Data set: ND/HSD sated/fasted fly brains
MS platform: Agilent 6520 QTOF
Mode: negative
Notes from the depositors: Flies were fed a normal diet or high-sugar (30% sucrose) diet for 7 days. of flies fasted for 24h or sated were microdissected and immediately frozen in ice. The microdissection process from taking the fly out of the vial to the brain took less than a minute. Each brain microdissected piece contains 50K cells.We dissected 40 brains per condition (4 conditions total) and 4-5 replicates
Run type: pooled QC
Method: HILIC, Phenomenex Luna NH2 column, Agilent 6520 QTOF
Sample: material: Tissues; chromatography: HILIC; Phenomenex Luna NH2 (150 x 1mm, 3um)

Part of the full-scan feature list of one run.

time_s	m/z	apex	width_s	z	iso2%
729	736.486	2.9e3	18	1	79
729	520.303	2.6e3	14	1	-
729	790.447	2.6e3	21	-	-
732	504.665	8.2e3	17	-	-
732	388.752	2.7e3	11	-	-
733	560.623	1.1e4	17	-	-
733	442.715	1.0e4	16	-	-
733	94.963	9.0e3	28	-	-
733	794.440	7.0e3	20	-	-
733	618.579	5.7e3	17	1	109
733	564.618	5.3e3	17	-	-
733	386.756	5.2e3	15	-	-
733	208.888	4.0e3	18	-	-
733	676.534	3.7e3	18	-	-
733	616.582	3.2e3	17	-	-
733	448.707	2.8e3	17	-	-
734	558.627	7.2e3	17	-	-
734	622.573	3.8e3	16	-	-
734	330.797	3.1e3	16	-	-
735	796.437	6.3e3	18	-	-
735	152.925	6.1e3	21	-	-
735	258.965	4.1e3	18	1	-
738	502.631	1.2e4	12	-	-
738	444.673	1.1e4	12	-	-
738	504.628	8.9e3	12	-	-
738	446.670	7.3e3	12	-	-
738	618.548	5.4e3	12	1	-
738	680.501	2.6e3	11	-	-
739	266.803	1.9e4	12	-	-
739	272.794	7.1e3	12	-	-
739	150.886	6.8e3	14	-	-
739	384.717	6.2e3	12	-	-
739	792.424	5.4e3	12	-	-
739	324.761	5.3e3	12	-	-
739	154.061	4.6e3	14	-	-
739	736.464	2.4e3	12	-	-
740	268.800	2.9e4	12	-	-
740	326.758	1.0e4	12	-	-
740	152.883	7.0e3	14	-	-
740	208.844	3.7e3	14	-	-
